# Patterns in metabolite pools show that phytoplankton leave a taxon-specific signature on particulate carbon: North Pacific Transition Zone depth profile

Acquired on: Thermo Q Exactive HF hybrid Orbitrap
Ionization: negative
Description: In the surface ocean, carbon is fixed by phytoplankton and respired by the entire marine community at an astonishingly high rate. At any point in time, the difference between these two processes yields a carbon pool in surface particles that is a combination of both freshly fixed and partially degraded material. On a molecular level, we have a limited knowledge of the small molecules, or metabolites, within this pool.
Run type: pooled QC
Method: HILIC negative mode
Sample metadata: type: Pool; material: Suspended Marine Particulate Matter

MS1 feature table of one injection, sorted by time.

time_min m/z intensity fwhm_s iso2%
15.68 194.868 1.8e5 19 -
15.68 406.016 1.8e5 37 -
15.68 412.845 1.8e5 22 -
15.70 60.974 2.1e5 15 -
15.73 148.051 2.4e5 7 -
15.73 434.827 2.2e5 52 -
15.73 61.004 2.2e5 20 -
15.73 81.045 2.1e5 21 -
15.76 82.040 1.6e5 6 -
15.78 165.040 7.3e4 8 -
15.79 174.937 1.6e5 51 -
15.81 60.973 1.9e5 36 -
15.83 171.067 1.9e5 9 -
15.83 105.045 1.7e5 16 -
15.84 61.011 1.8e5 9 -
15.86 129.091 2.4e5 7 -
15.89 61.018 3.7e5 7 -
15.90 60.957 2.8e5 14 -
15.90 450.792 2.1e5 58 -
15.92 60.980 2.1e5 5 -
15.92 91.039 1.2e5 7 -
15.93 89.023 2.2e5 22 -
15.93 213.073 1.1e5 10 -
15.95 68.013 3.3e5 17 -
15.95 61.037 1.5e5 6 -
15.95 99.019 1.1e5 17 -
15.97 61.027 4.2e5 24 -
15.98 456.809 2.4e5 68 -
15.98 157.015 1.5e5 64 -
15.98 117.018 1.4e5 7 -
16.00 74.024 1.8e5 11 -
16.01 157.123 3.6e5 122 -
16.01 322.831 1.4e5 9 -
16.01 348.870 1.1e5 18 -
16.03 88.003 1.1e5 4 -
16.04 92.024 2.9e5 33 -
16.04 160.892 2.1e5 11 -
16.04 86.024 1.8e5 63 -
16.04 133.051 1.2e5 9 -
16.06 101.035 2.0e5 18 -
16.06 156.894 1.7e5 22 -
16.07 107.024 1.5e5 13 -
16.07 97.040 1.1e5 6 -
16.09 318.828 3.1e5 14 -
16.09 314.830 2.7e5 20 -
16.09 232.875 2.2e5 80 -
16.09 60.975 1.9e5 30 -
16.09 316.828 1.5e5 24 -
16.09 164.895 1.2e5 8 -
16.09 158.892 1.2e5 9 -
16.09 234.872 1.2e5 21 -
16.09 158.008 1.1e5 8 -
16.11 320.828 3.4e5 25 -
16.11 259.840 2.9e5 34 -
16.11 123.055 2.1e5 41 -
16.12 118.040 2.1e5 26 -
16.12 61.009 2.1e5 28 -
16.12 95.024 1.5e5 8 -
16.12 159.067 1.2e5 21 -
16.14 162.893 3.2e5 24 -
16.14 196.885 3.1e5 49 -
16.14 237.871 1.4e5 21 -
16.15 317.829 2.6e5 27 -
16.15 130.040 1.5e5 21 -
16.17 80.916 2.1e5 67 -
16.17 240.871 1.9e5 23 -
16.17 138.019 1.6e5 47 -
16.18 60.979 1.7e5 20 -
16.20 159.893 2.1e5 22 -
16.20 218.905 1.7e5 34 -
16.20 213.073 1.1e5 17 -
16.20 232.884 7.6e4 7 -
16.25 117.018 1.4e5 16 -
16.26 472.774 1.1e5 6 -
16.29 61.027 4.0e5 50 -
16.29 308.049 2.0e5 77 -
16.31 352.824 1.8e5 60 -
16.31 406.017 1.5e5 7 -
16.31 125.035 1.2e5 7 -
16.32 163.062 2.9e5 6 -
16.32 107.024 2.6e5 8 -
16.32 65.013 2.5e5 7 -
16.32 124.051 2.4e5 6 -
16.32 82.040 2.4e5 9 -
16.32 120.056 2.4e5 22 -
16.32 121.051 1.8e5 17 -
16.32 157.051 1.8e5 8 -
16.32 179.882 1.5e5 30 -
16.32 110.035 1.5e5 6 -
16.32 175.062 1.4e5 23 -
16.34 122.035 2.5e5 9 -
16.37 191.019 1.2e5 15 -
16.40 61.036 3.5e5 64 -
16.40 358.842 1.5e5 6 -
16.42 194.868 1.8e5 8 -
16.43 196.867 1.4e5 7 -
16.46 131.035 1.4e5 5 -
16.48 121.051 1.8e5 22 -
16.48 150.067 1.7e5 6 -
16.48 157.051 1.3e5 9 -
16.48 103.998 1.1e5 10 -
16.48 144.975 9.2e4 13 -
16.48 199.170 8.2e4 7 -
16.48 165.019 8.0e4 6 -
16.54 450.792 1.4e5 11 -
16.54 216.830 9.5e4 11 -
16.56 98.024 1.7e5 12 -
16.57 68.013 2.5e5 7 -
16.57 374.806 1.6e5 36 -
16.59 238.892 3.0e5 60 -
16.60 358.842 2.1e5 12 -
16.62 171.139 1.7e5 47 -
16.62 88.003 1.5e5 18 -
16.62 317.828 8.2e4 7 -
16.64 179.882 8.6e4 7 -
16.64 167.057 7.9e4 7 -
16.68 64.000 1.4e5 9 -
16.70 61.004 2.3e5 11 -
16.70 65.013 1.9e5 7 -
16.70 82.040 1.5e5 11 -
16.70 175.062 1.2e5 6 -
16.70 125.035 1.2e5 6 -
16.70 137.035 8.0e4 17 -
16.71 68.013 3.0e5 7 -
16.71 110.035 1.8e5 15 -
16.71 61.037 1.7e5 7 -
16.73 85.028 1.0e5 8 -
16.73 100.039 8.8e4 7 -
16.74 294.849 2.0e5 51 -
16.76 105.045 3.2e5 12 -
16.76 131.036 3.1e5 7 -
16.76 157.051 2.6e5 6 -
16.76 118.040 2.1e5 5 -
16.76 159.067 1.7e5 22 -
16.76 186.078 1.7e5 6 -
16.76 98.024 1.3e5 8 -
16.76 118.903 7.6e4 7 -
16.78 213.073 1.1e5 10 -
16.79 103.998 1.2e5 18 -
16.81 149.008 2.8e5 51 -
16.82 125.899 3.3e5 11 -
16.82 88.003 1.5e5 26 -
16.85 61.004 2.1e5 18 -
16.85 78.918 1.9e5 51 -
16.85 157.015 1.2e5 19 -
16.87 240.871 1.3e5 10 -
16.88 138.019 1.4e5 12 -
16.90 99.925 2.3e5 65 -
16.90 61.009 2.1e5 37 -
16.90 143.915 2.0e5 40 -
16.92 227.550 2.0e5 14 -
16.92 80.011 1.6e5 8 -
16.92 158.008 1.1e5 8 -
16.93 134.035 4.1e5 7 -
16.93 131.036 3.9e5 5 -
16.93 122.035 3.2e5 8 -
16.93 192.910 2.7e5 49 -
16.93 111.055 2.2e5 8 -
16.95 152.917 3.7e5 62 -
16.95 260.874 2.0e5 19 -
16.95 237.125 8.6e4 7 -
16.96 120.056 4.1e5 9 -
16.96 150.067 3.4e5 7 -
16.96 123.055 3.4e5 8 -
16.96 105.045 3.2e5 7 -
16.96 121.051 3.0e5 7 -
16.96 107.024 2.9e5 10 -
16.96 175.062 2.7e5 7 -
16.96 130.040 2.6e5 16 -
16.96 98.024 2.5e5 10 -
16.96 159.067 2.5e5 8 -
16.96 110.035 2.5e5 16 -
16.96 111.019 2.4e5 23 -
16.96 125.035 2.4e5 6 -
16.96 121.040 2.0e5 8 -
16.96 191.019 1.9e5 29 -
16.96 117.928 1.9e5 27 -
16.96 147.067 1.7e5 10 -
16.96 97.040 1.5e5 11 -
16.96 93.008 1.5e5 8 -
16.96 99.019 1.4e5 8 -
16.96 184.937 9.3e4 7 -
16.96 167.057 9.1e4 8 -
16.98 254.857 2.6e5 26 -
16.98 194.905 1.4e5 34 -
16.99 97.958 1.2e5 7 -
17.06 61.027 3.2e5 8 -
17.06 199.170 1.4e5 14 -
17.07 158.934 4.2e5 50 -
17.07 196.866 1.3e5 13 -
17.09 60.977 2.0e5 10 -
17.13 134.035 4.1e5 4 -
17.13 131.036 4.0e5 5 -
17.13 107.024 4.0e5 4 -
17.13 95.024 4.0e5 6 -
17.13 163.062 3.9e5 7 -
17.13 111.055 3.2e5 5 -
17.13 82.040 3.1e5 7 -
17.13 81.045 2.9e5 16 -
17.13 124.051 2.8e5 8 -
17.13 159.067 2.7e5 6 -
17.13 157.051 2.5e5 7 -
17.13 227.552 2.3e5 89 -
17.13 171.067 2.2e5 6 -
17.13 108.019 2.1e5 18 -
17.13 93.008 2.0e5 5 -
17.13 189.078 1.7e5 6 -
17.13 138.067 1.4e5 7 -
17.15 258.882 2.4e5 38 -
17.18 224.906 2.1e5 42 -
17.18 85.028 1.2e5 7 -
17.20 346.873 2.2e5 22 -
17.21 60.957 4.1e5 61 -
17.21 60.974 2.2e5 22 -
17.21 61.009 2.2e5 37 -
17.21 194.868 1.5e5 53 -
17.23 64.000 1.6e5 12 -
17.23 127.896 1.5e5 24 -
17.24 125.899 3.6e5 29 -
17.26 61.027 3.8e5 15 -
17.26 61.003 3.1e5 9 -
17.26 348.870 1.4e5 9 -
17.28 226.054 1.0e5 6 -
17.29 60.957 2.8e5 8 -
17.29 111.055 1.6e5 11 -
17.29 150.067 1.6e5 5 -
17.29 138.066 1.5e5 15 -
17.29 166.957 1.3e5 12 -
17.31 60.979 1.9e5 15 -
17.32 61.017 4.2e5 16 -
17.32 133.051 1.5e5 8 -
17.32 139.006 1.3e5 22 -
17.32 203.869 1.1e5 8 -
17.34 61.010 1.5e5 9 -
17.35 60.974 2.3e5 28 -
17.37 256.891 1.5e5 13 -
17.43 157.051 4.2e5 6 -
17.43 171.067 4.0e5 10 -
17.43 120.056 3.8e5 8 -
17.43 121.051 3.6e5 8 -
17.43 159.067 3.4e5 10 -
17.43 150.067 3.3e5 8 -
17.43 133.051 3.3e5 6 -
17.43 147.067 2.9e5 8 -
17.43 177.078 2.7e5 7 -
17.43 162.067 2.2e5 11 -
17.43 108.019 2.1e5 11 -
17.43 189.078 1.8e5 5 -
17.43 99.019 1.2e5 10 -
17.43 100.039 1.1e5 18 -
17.45 144.975 1.4e5 40 -
17.45 199.170 1.1e5 9 -
17.46 98.024 2.2e5 83 -
17.48 227.554 2.3e5 61 -
17.48 103.998 1.2e5 8 -
17.49 124.051 2.5e5 15 -
17.49 60.979 2.0e5 7 -
17.49 82.040 1.9e5 7 -
17.49 125.035 1.6e5 7 -
17.51 99.925 3.6e5 16 -
17.51 157.015 1.2e5 7 -
17.53 194.906 3.8e5 11 -
17.54 117.928 4.0e5 10 -
17.57 143.915 3.5e5 12 -
17.57 61.037 1.8e5 42 -
17.60 61.009 2.3e5 7 -
17.60 165.019 1.8e5 15 -
17.62 138.019 1.5e5 40 -
17.63 80.916 2.1e5 92 -
17.63 149.008 1.4e5 8 -
17.63 157.015 1.1e5 8 -
17.65 120.056 3.3e5 4 -
17.65 159.067 1.5e5 7 -
17.65 111.055 9.7e4 8 -
17.67 95.024 1.3e5 7 -
17.67 328.880 1.3e5 11 -
17.68 60.957 3.2e5 14 -
17.68 80.011 1.8e5 21 -
17.70 137.940 4.1e5 51 -
17.70 61.027 4.0e5 13 -
17.70 85.028 1.1e5 9 -
17.71 82.040 1.6e5 7 -
17.78 194.868 1.4e5 18 -
17.78 103.998 1.2e5 12 -
17.79 88.003 1.5e5 25 -
17.81 61.009 2.1e5 23 -
17.81 226.054 1.0e5 10 -
17.82 203.869 1.0e5 8 -
17.86 188.939 1.6e5 26 -
17.87 130.040 1.7e5 18 -
17.87 137.035 1.1e5 5 -
17.89 78.918 1.6e5 18 -
17.90 258.882 1.1e5 8 -
17.92 61.018 3.9e5 10 -
17.92 60.974 2.3e5 44 -
17.92 60.979 2.2e5 41 -
17.92 328.880 2.1e5 6 -
17.94 107.044 1.4e5 12 -
17.94 138.019 1.2e5 9 -
17.95 158.008 9.7e4 10 -
17.97 61.027 3.7e5 25 -
17.97 122.035 1.9e5 25 -
17.97 82.040 1.5e5 9 -
17.98 163.062 2.6e5 13 -
17.98 117.019 1.2e5 13 -
18.00 171.067 2.5e5 5 -
18.00 226.054 1.6e5 7 -
18.00 124.051 1.5e5 26 -
18.00 206.047 1.5e5 21 -
18.00 133.051 1.2e5 4 -
18.01 213.073 1.0e5 9 -
18.05 74.024 1.4e5 13 -
18.06 256.891 1.8e5 38 -
18.08 80.011 1.5e5 14 -
18.09 127.896 1.6e5 37 -
18.11 60.957 2.6e5 8 -
18.11 184.938 1.8e5 10 -
18.11 131.082 1.4e5 20 -
18.12 121.051 3.2e5 5 -
18.12 150.067 2.0e5 13 -
18.12 133.051 1.9e5 6 -
18.12 171.067 1.5e5 6 -
18.12 125.035 9.7e4 7 -
18.14 131.036 2.2e5 9 -
18.14 159.067 2.2e5 6 -
18.14 118.040 2.0e5 12 -
18.14 147.067 1.3e5 10 -
18.16 143.915 9.6e4 6 -
18.17 82.040 1.5e5 9 -
18.17 138.019 1.4e5 14 -
18.19 144.975 2.1e5 29 -
18.19 149.009 1.5e5 29 -
18.20 60.974 2.3e5 21 -
18.20 108.019 1.6e5 9 -
18.23 129.055 1.8e5 111 -
18.25 143.107 3.8e5 20 -
18.26 125.899 2.9e5 34 -
18.28 61.010 2.1e5 15 -
18.28 78.918 1.6e5 21 -
18.30 61.009 2.5e5 15 -
18.30 192.910 1.7e5 10 -
18.31 61.998 2.7e5 12 -
18.31 82.040 2.4e5 47 -
18.33 171.139 1.4e5 81 -
18.33 348.870 1.2e5 11 -
18.34 65.013 2.3e5 29 -
18.34 121.040 1.4e5 9 -
18.34 167.057 1.1e5 11 -
18.36 61.037 1.8e5 26 -
18.36 80.011 1.5e5 13 -
18.37 61.003 3.4e5 17 -
18.37 186.078 9.9e4 9 -
18.39 148.051 4.2e5 4 -
18.39 122.035 3.0e5 7 -
18.39 81.045 2.4e5 53 -
18.39 107.024 2.0e5 12 -
18.39 138.067 1.7e5 7 -
18.39 137.035 1.7e5 23 -
18.39 196.936 1.6e5 13 -
18.39 114.019 1.2e5 14 -
18.40 346.873 1.9e5 49 -
18.40 127.896 1.6e5 44 -
18.40 74.024 1.5e5 21 -
18.45 61.017 3.5e5 9 -
18.45 227.550 2.4e5 32 -
18.47 158.008 1.0e5 10 -
18.48 138.019 1.7e5 70 -
18.48 88.003 1.5e5 36 -
18.50 130.040 3.3e5 7 -
18.50 133.051 2.3e5 10 -
18.50 60.974 2.2e5 19 -
18.53 61.027 4.0e5 13 -
18.54 152.917 9.6e4 13 -
18.58 235.905 1.4e5 22 -
18.58 213.073 1.3e5 7 -
18.59 157.015 1.2e5 11 -
18.61 80.011 1.4e5 17 -
18.61 255.901 1.2e5 7 -
18.62 258.882 9.0e4 9 -
18.64 60.979 1.6e5 10 -
18.65 101.060 3.6e5 54 -
18.65 60.957 3.1e5 14 -
18.65 110.035 2.1e5 9 -
18.67 118.040 4.1e5 6 -
18.67 171.067 3.5e5 6 -
18.67 120.056 3.2e5 7 -
18.67 105.045 3.2e5 11 -
18.67 93.008 3.0e5 8 -
18.67 157.051 2.9e5 10 -
18.67 130.040 2.8e5 11 -
18.67 175.062 2.6e5 7 -
18.67 133.051 2.2e5 14 -
18.67 159.067 2.1e5 14 -
18.67 121.040 1.4e5 15 -
18.67 288.887 1.4e5 8 -
18.69 60.973 2.3e5 5 -
18.70 167.057 1.1e5 18 -
18.72 107.024 2.3e5 19 -
18.72 65.013 2.2e5 7 -
18.72 107.043 1.9e5 11 -
